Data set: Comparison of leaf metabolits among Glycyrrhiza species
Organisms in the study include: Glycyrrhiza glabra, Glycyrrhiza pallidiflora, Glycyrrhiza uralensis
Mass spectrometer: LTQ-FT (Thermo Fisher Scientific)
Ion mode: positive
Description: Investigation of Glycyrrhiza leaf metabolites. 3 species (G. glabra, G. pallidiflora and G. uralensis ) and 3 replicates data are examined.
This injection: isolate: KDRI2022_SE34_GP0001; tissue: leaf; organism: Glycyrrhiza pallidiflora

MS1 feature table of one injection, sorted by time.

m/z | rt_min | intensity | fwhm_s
344.134 | 23.29 | 3.0e5 | 19
349.090 | 23.29 | 2.3e5 | 19
597.182 | 23.47 | 4.3e5 | 14
619.164 | 23.47 | 2.7e5 | 13
445.168 | 23.57 | 1.9e5 | 13
440.213 | 23.57 | 1.2e5 | 11
433.134 | 23.68 | 5.7e5 | 14
455.116 | 23.68 | 3.5e5 | 14
433.122 | 23.68 | 1.1e5 | 14
867.215 | 23.74 | 3.5e5 | 27
867.198 | 23.74 | 1.2e5 | 25
373.113 | 23.76 | 1.7e5 | 13
757.220 | 23.86 | 7.8e5 | 11
376.038 | 23.86 | 2.3e5 | 55
235.181 | 23.86 | 1.1e5 | 36
445.168 | 23.89 | 2.5e5 | 14
440.213 | 23.89 | 1.7e5 | 14
757.181 | 23.89 | 1.6e5 | 11
757.205 | 23.89 | 1.3e5 | 11
779.202 | 23.89 | 1.3e5 | 11
583.166 | 23.98 | 3.4e5 | 25
1155.278 | 24.05 | 1.3e5 | 32
291.086 | 24.15 | 3.8e5 | 18
291.080 | 24.15 | 1.1e5 | 18
235.180 | 24.20 | 1.1e5 | 26
351.105 | 24.34 | 1.2e5 | 12
406.207 | 24.36 | 1.3e5 | 11
411.163 | 24.39 | 1.4e5 | 14
867.215 | 24.39 | 1.2e5 | 24
235.181 | 24.39 | 1.1e5 | 39
757.220 | 24.55 | 1.1e6 | 10
757.181 | 24.55 | 2.8e5 | 10
420.187 | 24.55 | 2.6e5 | 10
757.205 | 24.55 | 2.1e5 | 12
425.142 | 24.55 | 1.5e5 | 12
779.201 | 24.59 | 2.5e5 | 12
376.039 | 24.59 | 1.6e5 | 8
376.039 | 24.72 | 1.8e5 | 7
611.161 | 24.75 | 2.0e5 | 13
376.038 | 24.78 | 2.2e5 | 20
810.918 | 24.78 | 1.0e5 | 201
787.230 | 24.81 | 2.5e5 | 11
563.155 | 24.85 | 1.1e5 | 17
581.150 | 25.03 | 1.0e5 | 10
406.207 | 25.08 | 5.9e5 | 7
787.230 | 25.08 | 4.7e5 | 11
787.189 | 25.08 | 1.4e5 | 10
411.163 | 25.11 | 8.1e5 | 8
376.039 | 25.15 | 2.1e5 | 6
406.207 | 25.18 | 1.0e6 | 11
411.163 | 25.18 | 1.0e6 | 8
794.382 | 25.18 | 6.7e5 | 10
799.337 | 25.18 | 5.8e5 | 11
411.151 | 25.18 | 2.3e5 | 14
406.196 | 25.18 | 2.2e5 | 14
777.355 | 25.18 | 1.9e5 | 11
794.340 | 25.18 | 1.7e5 | 11
799.295 | 25.18 | 1.6e5 | 11
794.367 | 25.18 | 1.5e5 | 11
815.302 | 25.18 | 1.4e5 | 13
389.181 | 25.18 | 1.3e5 | 10
411.158 | 25.18 | 1.3e5 | 17
799.321 | 25.18 | 1.2e5 | 11
1005.323 | 25.20 | 1.5e5 | 11
227.128 | 25.20 | 1.4e5 | 13
235.181 | 25.20 | 1.3e5 | 39
641.172 | 25.20 | 1.0e5 | 11
595.166 | 25.22 | 1.9e6 | 13
595.143 | 25.22 | 3.6e5 | 11
617.148 | 25.22 | 1.3e5 | 11
376.038 | 25.27 | 2.5e5 | 91
788.392 | 25.29 | 1.8e5 | 10
793.348 | 25.29 | 1.4e5 | 12
383.191 | 25.32 | 1.0e5 | 7
782.362 | 25.35 | 1.6e5 | 9
782.389 | 25.35 | 1.1e5 | 9
400.218 | 25.38 | 6.6e5 | 10
782.403 | 25.38 | 6.6e5 | 9
405.173 | 25.38 | 5.3e5 | 10
787.358 | 25.38 | 5.2e5 | 9
765.376 | 25.38 | 3.0e5 | 9
787.317 | 25.38 | 1.5e5 | 9
400.207 | 25.38 | 1.4e5 | 10
400.214 | 25.38 | 1.1e5 | 11
405.162 | 25.38 | 1.0e5 | 10
581.128 | 25.60 | 2.6e5 | 15
603.133 | 25.60 | 1.6e5 | 13
581.151 | 25.63 | 1.7e6 | 16
406.244 | 25.70 | 2.7e5 | 10
411.199 | 25.73 | 2.1e5 | 11
404.155 | 25.73 | 1.2e5 | 14
235.180 | 25.73 | 1.1e5 | 42
235.181 | 25.82 | 1.1e5 | 7
387.201 | 25.89 | 1.1e5 | 4
465.173 | 25.91 | 3.1e5 | 13
460.218 | 25.91 | 2.4e5 | 12
387.201 | 25.97 | 4.4e5 | 6
409.184 | 25.99 | 3.5e5 | 12
404.228 | 25.99 | 2.1e5 | 12
408.223 | 25.99 | 1.6e5 | 11
413.178 | 25.99 | 1.3e5 | 11
799.374 | 25.99 | 1.1e5 | 9
795.379 | 25.99 | 1.1e5 | 9
387.191 | 26.01 | 1.2e5 | 11
391.197 | 26.01 | 1.0e5 | 9
791.369 | 26.04 | 1.1e5 | 9
405.173 | 26.09 | 2.8e5 | 14
400.218 | 26.09 | 2.2e5 | 14
565.156 | 26.09 | 1.6e5 | 18
787.358 | 26.09 | 1.6e5 | 10
782.403 | 26.09 | 1.6e5 | 10
389.217 | 26.15 | 2.6e5 | 14
855.291 | 26.15 | 1.3e5 | 11
451.124 | 26.18 | 3.8e5 | 12
389.218 | 26.22 | 2.7e5 | 9
473.106 | 26.22 | 2.3e5 | 14
411.199 | 26.22 | 1.4e5 | 14
468.150 | 26.22 | 1.1e5 | 14
773.214 | 26.25 | 2.0e5 | 12
235.181 | 26.38 | 1.1e5 | 61
235.181 | 26.49 | 1.0e5 | 10
413.215 | 26.56 | 2.0e5 | 11
408.259 | 26.56 | 1.2e5 | 11
391.233 | 26.56 | 1.1e5 | 11
565.156 | 26.68 | 1.0e6 | 10
565.134 | 26.68 | 1.8e5 | 10
587.137 | 26.68 | 1.1e5 | 11
867.215 | 26.80 | 2.0e5 | 20
487.145 | 26.80 | 1.3e5 | 10
376.038 | 26.83 | 2.2e5 | 42
464.176 | 26.83 | 1.1e5 | 5
469.132 | 26.89 | 2.2e5 | 11
464.177 | 26.89 | 1.9e5 | 7
497.163 | 27.03 | 1.2e5 | 17
492.208 | 27.05 | 1.4e5 | 16
282.572 | 27.19 | 2.9e5 | 5
282.576 | 27.23 | 1.8e5 | 14
565.175 | 27.23 | 1.3e5 | 15
235.181 | 27.26 | 1.1e5 | 33
565.155 | 27.28 | 7.4e6 | 15
565.134 | 27.28 | 1.7e6 | 14
1129.305 | 27.28 | 5.9e5 | 15
282.572 | 27.28 | 4.6e5 | 8
282.580 | 27.28 | 1.6e5 | 14
282.578 | 27.30 | 2.8e5 | 14
1151.286 | 27.35 | 2.1e5 | 18
587.138 | 27.37 | 6.5e5 | 22
584.129 | 27.37 | 1.5e5 | 21
376.038 | 27.46 | 2.1e5 | 10
412.218 | 27.63 | 7.3e5 | 11
811.359 | 27.63 | 4.8e5 | 9
806.403 | 27.63 | 4.8e5 | 9
417.173 | 27.63 | 4.7e5 | 11
811.342 | 27.63 | 1.5e5 | 7
412.206 | 27.63 | 1.5e5 | 11
806.387 | 27.63 | 1.3e5 | 9
811.315 | 27.63 | 1.3e5 | 9
395.191 | 27.63 | 1.2e5 | 9
789.377 | 27.63 | 1.1e5 | 9
806.360 | 27.63 | 1.1e5 | 9
376.039 | 27.65 | 1.8e5 | 6
389.217 | 27.65 | 1.4e5 | 12
800.429 | 27.65 | 1.1e5 | 9
355.103 | 27.68 | 3.6e5 | 12
595.166 | 27.74 | 1.4e5 | 11
757.220 | 27.78 | 3.7e5 | 11
779.202 | 27.78 | 1.1e5 | 11
235.181 | 27.81 | 1.3e5 | 42
611.161 | 27.90 | 1.0e5 | 9
434.202 | 28.00 | 2.5e5 | 13
439.158 | 28.00 | 2.1e5 | 9
409.183 | 28.03 | 2.4e5 | 11
404.228 | 28.03 | 2.2e5 | 11
565.156 | 28.05 | 1.1e6 | 12
627.156 | 28.05 | 3.9e5 | 14
579.150 | 28.05 | 2.3e5 | 22
565.134 | 28.05 | 1.9e5 | 11
587.137 | 28.08 | 1.7e5 | 14
235.181 | 28.12 | 1.3e5 | 27
595.166 | 28.23 | 1.2e5 | 11
426.176 | 28.25 | 2.2e5 | 12
431.132 | 28.25 | 1.4e5 | 9
409.150 | 28.25 | 1.1e5 | 10
493.134 | 28.37 | 1.1e5 | 10
412.218 | 28.42 | 7.6e5 | 13
806.403 | 28.42 | 4.5e5 | 10
811.342 | 28.42 | 1.5e5 | 11
811.359 | 28.44 | 6.0e5 | 11
412.206 | 28.44 | 1.5e5 | 11
811.315 | 28.44 | 1.4e5 | 10
806.388 | 28.44 | 1.4e5 | 8
417.161 | 28.44 | 1.3e5 | 13
611.257 | 28.44 | 1.2e5 | 10
417.173 | 28.47 | 6.3e5 | 13
414.165 | 28.47 | 1.2e5 | 10
235.181 | 28.56 | 1.2e5 | 9
492.244 | 28.67 | 1.9e5 | 14
497.200 | 28.67 | 1.7e5 | 14
713.156 | 28.71 | 3.7e5 | 11
376.038 | 28.82 | 2.4e5 | 84
810.416 | 28.85 | 1.2e5 | 107
376.039 | 28.93 | 2.3e5 | 6
565.156 | 28.93 | 1.1e5 | 12
610.285 | 28.93 | 1.0e5 | 175
495.184 | 29.01 | 2.4e5 | 13
490.229 | 29.01 | 2.3e5 | 12
473.202 | 29.01 | 2.1e5 | 13
235.181 | 29.04 | 1.3e5 | 73
481.098 | 29.08 | 2.3e5 | 12
535.145 | 29.10 | 2.9e5 | 10
499.215 | 29.10 | 1.2e5 | 13
494.260 | 29.10 | 1.2e5 | 12
697.162 | 29.18 | 3.6e5 | 11
235.181 | 29.35 | 1.0e5 | 9
449.108 | 29.46 | 1.2e5 | 9
535.145 | 29.60 | 2.9e6 | 11
557.127 | 29.60 | 5.9e5 | 14
535.126 | 29.60 | 5.8e5 | 11
1069.284 | 29.60 | 2.8e5 | 8
267.567 | 29.60 | 1.4e5 | 8
554.118 | 29.60 | 1.4e5 | 10
1091.266 | 29.60 | 1.3e5 | 11
267.573 | 29.60 | 1.2e5 | 8
235.181 | 29.91 | 1.0e5 | 6
376.038 | 29.94 | 2.2e5 | 11
235.180 | 29.96 | 1.0e5 | 19
599.197 | 30.07 | 2.9e5 | 8
621.180 | 30.07 | 1.1e5 | 8
451.218 | 30.07 | 1.1e5 | 10
497.200 | 30.16 | 2.9e5 | 11
492.244 | 30.18 | 3.6e5 | 12
475.218 | 30.18 | 1.6e5 | 12
457.207 | 30.18 | 1.2e5 | 11
1243.299 | 30.21 | 3.6e5 | 18
611.161 | 30.26 | 7.5e6 | 15
305.581 | 30.26 | 4.2e5 | 12
376.038 | 30.26 | 2.3e5 | 23
235.181 | 30.26 | 1.3e5 | 40
611.151 | 30.28 | 1.0e6 | 13
305.578 | 30.28 | 1.4e5 | 7
305.583 | 30.28 | 1.4e5 | 18
611.137 | 30.31 | 1.2e6 | 16
1221.317 | 30.31 | 4.4e5 | 15
305.574 | 30.31 | 2.2e5 | 15
306.082 | 30.35 | 1.1e5 | 18
630.135 | 30.38 | 1.7e5 | 19
633.143 | 30.40 | 5.6e5 | 23
633.116 | 30.40 | 1.3e5 | 23
468.187 | 30.57 | 1.4e5 | 11
540.244 | 30.59 | 1.2e5 | 11
545.200 | 30.62 | 1.1e5 | 13
641.172 | 30.64 | 1.2e5 | 11
376.038 | 30.75 | 2.3e5 | 51
235.181 | 30.77 | 1.1e5 | 21
535.145 | 30.79 | 2.5e5 | 10
711.214 | 30.79 | 2.1e5 | 10
433.113 | 31.16 | 1.3e5 | 10
438.145 | 31.23 | 2.0e5 | 5
235.181 | 31.23 | 1.0e5 | 7
397.149 | 31.27 | 3.8e5 | 7
829.297 | 31.27 | 1.7e5 | 11
432.187 | 31.31 | 1.7e6 | 12
437.142 | 31.31 | 1.4e6 | 15
851.296 | 31.31 | 1.1e6 | 11
846.341 | 31.31 | 1.0e6 | 9
432.174 | 31.31 | 3.2e5 | 12
851.247 | 31.31 | 2.7e5 | 11
641.210 | 31.31 | 2.5e5 | 12
846.293 | 31.31 | 2.3e5 | 9
851.278 | 31.31 | 2.3e5 | 11
437.129 | 31.31 | 2.2e5 | 15
846.324 | 31.31 | 2.1e5 | 11
721.256 | 31.31 | 1.6e5 | 9
307.103 | 31.31 | 1.5e5 | 9
829.314 | 31.34 | 6.7e5 | 11
415.160 | 31.34 | 4.9e5 | 13
376.038 | 31.34 | 2.5e5 | 11
829.268 | 31.34 | 1.6e5 | 11
415.148 | 31.34 | 1.1e5 | 12
434.134 | 31.36 | 1.5e5 | 13
235.181 | 31.36 | 1.3e5 | 45
307.103 | 31.40 | 1.2e5 | 7
614.245 | 31.64 | 1.3e5 | 9
619.200 | 31.64 | 1.3e5 | 9
376.038 | 31.69 | 2.1e5 | 7
617.148 | 31.76 | 4.5e5 | 17
466.106 | 31.76 | 3.6e5 | 7
1211.307 | 31.79 | 1.5e5 | 13
595.166 | 31.81 | 2.7e6 | 14
595.143 | 31.81 | 5.7e5 | 13
1059.263 | 31.81 | 1.3e5 | 13
1189.325 | 31.81 | 1.0e5 | 10
465.103 | 31.83 | 1.5e6 | 14
1081.245 | 31.83 | 2.8e5 | 14
465.088 | 31.83 | 2.3e5 | 14
376.038 | 31.83 | 2.1e5 | 8
596.160 | 31.83 | 1.2e5 | 11
951.182 | 31.86 | 1.2e5 | 16
487.085 | 31.93 | 3.1e5 | 29
235.181 | 31.93 | 1.4e5 | 31
235.180 | 32.13 | 1.1e5 | 14
235.181 | 32.19 | 1.1e5 | 5
523.348 | 32.21 | 1.2e5 | 12
695.219 | 32.35 | 1.2e5 | 8
617.148 | 32.42 | 8.1e5 | 18
614.140 | 32.42 | 1.8e5 | 15
297.581 | 32.42 | 1.7e5 | 12
617.123 | 32.42 | 1.4e5 | 18
596.157 | 32.42 | 1.3e5 | 15
595.166 | 32.45 | 5.8e6 | 13
595.143 | 32.45 | 1.1e6 | 13
1189.325 | 32.45 | 6.2e5 | 12
1211.307 | 32.45 | 3.6e5 | 15
297.583 | 32.45 | 2.5e5 | 12
297.577 | 32.45 | 2.2e5 | 10
617.138 | 32.45 | 1.2e5 | 16
297.586 | 32.45 | 1.1e5 | 12
449.108 | 32.45 | 1.1e5 | 12
596.160 | 32.47 | 1.9e5 | 10
618.152 | 32.52 | 1.8e5 | 19
440.192 | 32.52 | 1.2e5 | 12
376.038 | 32.59 | 2.2e5 | 27
235.181 | 32.59 | 1.5e5 | 92
415.137 | 32.70 | 1.0e5 | 10
393.155 | 32.73 | 3.4e5 | 8
525.364 | 32.73 | 1.3e5 | 11
807.285 | 32.73 | 1.2e5 | 11
410.181 | 32.76 | 4.9e5 | 13
802.330 | 32.76 | 1.5e5 | 11
804.366 | 32.76 | 1.2e5 | 11
417.173 | 32.78 | 3.5e5 | 13
412.218 | 32.78 | 3.0e5 | 15
811.359 | 32.78 | 1.1e5 | 11
395.191 | 32.78 | 1.1e5 | 13
377.181 | 32.81 | 1.4e5 | 13
625.177 | 32.84 | 2.5e6 | 14
625.150 | 32.84 | 4.2e5 | 13
647.159 | 32.84 | 2.9e5 | 21
312.581 | 32.84 | 1.3e5 | 10
436.218 | 32.84 | 1.1e5 | 13
551.104 | 32.89 | 4.1e5 | 13
543.242 | 33.00 | 1.5e5 | 10
376.038 | 33.03 | 2.4e5 | 16
538.286 | 33.03 | 1.3e5 | 12
589.192 | 33.12 | 1.1e5 | 14
235.181 | 33.24 | 1.1e5 | 6
441.173 | 33.26 | 1.8e5 | 11
519.208 | 33.26 | 1.4e5 | 11
436.218 | 33.29 | 1.7e5 | 13
449.108 | 33.44 | 8.5e5 | 11
471.090 | 33.44 | 4.5e5 | 11
919.192 | 33.44 | 1.7e5 | 8
449.094 | 33.44 | 1.6e5 | 11
376.038 | 33.65 | 2.3e5 | 15
481.168 | 33.65 | 1.0e5 | 11
388.160 | 33.67 | 1.5e5 | 13
751.265 | 33.74 | 1.2e5 | 11
746.309 | 33.77 | 1.3e5 | 9
373.222 | 33.88 | 2.9e5 | 13
395.204 | 33.88 | 2.0e5 | 9
521.166 | 33.90 | 1.3e5 | 9
700.245 | 33.93 | 3.0e5 | 9
705.201 | 33.93 | 2.0e5 | 11
963.278 | 33.98 | 1.2e5 | 8
471.090 | 34.05 | 7.0e5 | 13
919.192 | 34.05 | 4.9e5 | 10
914.236 | 34.05 | 1.3e5 | 10
919.136 | 34.05 | 1.1e5 | 10
919.170 | 34.05 | 1.0e5 | 10
224.550 | 34.05 | 1.0e5 | 11
449.108 | 34.07 | 2.8e6 | 11
449.094 | 34.07 | 5.1e5 | 11
287.055 | 34.07 | 1.4e5 | 8
471.075 | 34.07 | 1.0e5 | 13
376.038 | 34.12 | 2.6e5 | 37
479.118 | 34.12 | 1.4e5 | 6
366.176 | 34.17 | 2.7e5 | 11
371.131 | 34.19 | 2.8e5 | 10
479.119 | 34.19 | 1.8e5 | 7
459.148 | 34.19 | 1.1e5 | 13
533.129 | 34.22 | 3.9e5 | 9
235.181 | 34.24 | 1.2e5 | 39
446.202 | 34.24 | 1.2e5 | 7
451.158 | 34.24 | 1.2e5 | 9
563.140 | 34.33 | 1.9e6 | 10
376.038 | 34.33 | 2.3e5 | 12
585.122 | 34.33 | 2.2e5 | 10
479.119 | 34.36 | 3.5e5 | 10
501.101 | 34.36 | 1.5e5 | 9
611.364 | 34.43 | 1.1e5 | 8
577.156 | 34.60 | 2.3e5 | 10
684.251 | 34.64 | 4.2e5 | 9
689.206 | 34.64 | 3.2e5 | 9
667.224 | 34.64 | 3.1e5 | 10
235.181 | 34.64 | 1.4e5 | 60
1267.633 | 34.67 | 5.4e5 | 7
478.265 | 34.76 | 1.6e5 | 8
461.239 | 34.76 | 1.3e5 | 11
483.220 | 34.76 | 1.3e5 | 11
611.364 | 34.76 | 1.1e5 | 18
